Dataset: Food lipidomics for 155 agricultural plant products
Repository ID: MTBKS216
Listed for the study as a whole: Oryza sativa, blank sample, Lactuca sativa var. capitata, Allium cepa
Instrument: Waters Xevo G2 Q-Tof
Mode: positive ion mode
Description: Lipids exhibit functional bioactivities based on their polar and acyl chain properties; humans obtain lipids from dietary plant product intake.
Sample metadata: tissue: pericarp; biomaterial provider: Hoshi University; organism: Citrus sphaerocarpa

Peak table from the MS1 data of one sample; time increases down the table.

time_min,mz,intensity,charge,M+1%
7.73,915.682,1.4e3,-,-
7.73,964.810,1.3e3,-,-
7.73,983.627,7.2e2,1,44
7.73,830.696,6.3e2,-,-
7.73,421.377,5.6e2,-,-
7.73,969.803,4.9e2,-,-
7.73,781.697,4.3e2,-,-
7.73,970.787,4.1e2,-,-
7.73,183.151,3.8e2,-,-
7.76,930.800,8.5e2,-,-
7.76,149.931,6.8e2,-,-
7.76,899.789,4.9e2,-,-
7.77,982.817,1.0e3,1,30
7.77,830.724,9.5e2,1,45
7.77,871.567,4.4e2,-,-
7.78,806.698,4.8e2,-,-
7.78,995.339,4.3e2,-,-
7.78,169.140,3.6e2,-,-
7.78,139.122,3.2e2,-,-
7.78,279.161,3.0e2,-,-
7.79,996.791,1.3e3,-,-
7.79,886.675,8.9e2,1,41
7.79,171.147,4.9e2,-,-
7.79,207.161,4.2e2,-,-
7.81,996.811,7.6e2,-,-
7.81,1153.989,3.1e2,-,-
7.82,994.850,7.5e2,-,-
7.82,951.759,6.8e2,-,-
7.82,170.127,6.3e2,-,-
7.82,886.786,6.0e2,-,-
7.82,885.684,4.8e2,-,-
7.84,177.159,4.2e2,-,-
7.84,301.215,4.0e2,-,-
7.84,151.077,3.2e2,-,-
7.85,886.762,7.4e2,-,-
7.85,795.675,6.6e2,-,-
7.85,690.501,6.5e2,-,-
7.85,781.671,5.8e2,1,78
7.85,769.726,5.0e2,-,-
7.85,772.617,4.2e2,-,-
7.87,750.636,1.5e3,-,-
7.87,807.715,7.9e2,-,-
7.87,806.736,4.2e2,-,-
7.89,686.633,1.2e3,1,49
7.89,806.717,8.8e2,-,-
7.89,809.719,6.8e2,-,-
7.89,788.580,3.4e2,-,-
7.90,949.795,3.9e2,-,-
7.92,536.446,6.4e2,-,-
7.92,944.782,4.6e2,-,-
7.93,987.848,1.2e3,-,-
7.93,891.678,1.0e3,1,85
7.93,1001.862,1.0e3,-,-
7.93,409.377,8.8e2,-,-
7.93,1000.844,7.5e2,-,-
7.93,927.818,5.3e2,1,69
7.93,840.724,5.1e2,-,-
7.93,877.732,3.3e2,-,-
7.95,941.795,1.0e3,-,-
7.95,1000.866,7.2e2,-,-
7.95,795.739,4.9e2,-,-
7.96,926.793,9.9e2,1,60
7.96,795.701,7.4e2,-,-
7.96,954.810,6.7e2,-,-
7.98,918.708,5.4e2,-,-
7.98,946.812,5.4e2,-,-
7.98,874.782,5.0e2,-,-
7.98,786.711,4.4e2,-,-
7.98,942.816,3.5e2,-,-
7.98,824.715,3.2e2,-,-
7.98,987.657,3.1e2,-,-
7.98,111.089,3.1e2,-,-
8.00,1026.870,8.5e2,-,-
8.00,971.821,8.3e2,-,-
8.00,698.643,7.8e2,-,-
8.00,151.122,4.9e2,-,-
8.00,879.735,3.1e2,-,-
8.01,832.732,1.4e3,-,-
8.01,910.776,1.4e3,-,-
8.01,1013.850,1.3e3,-,-
8.01,917.702,5.8e2,-,-
8.01,984.805,5.5e2,-,-
8.01,919.694,4.3e2,-,-
8.01,953.789,3.5e2,-,-
8.01,952.771,3.4e2,-,-
8.03,871.566,4.5e2,-,-
8.04,928.790,7.1e2,-,-
8.04,971.799,3.1e2,-,-
8.05,832.754,8.6e2,-,-
8.05,139.124,3.6e2,-,-
8.06,900.797,8.2e2,1,44
8.06,788.711,5.1e2,-,-
8.07,728.654,1.4e3,1,38
8.07,774.700,7.9e2,-,-
8.07,661.618,3.8e2,-,-
8.07,687.619,3.2e2,-,-
8.07,966.835,3.0e2,-,-
8.09,774.690,1.0e3,-,-
8.09,1299.182,6.6e2,1,120
8.09,714.665,6.1e2,-,-
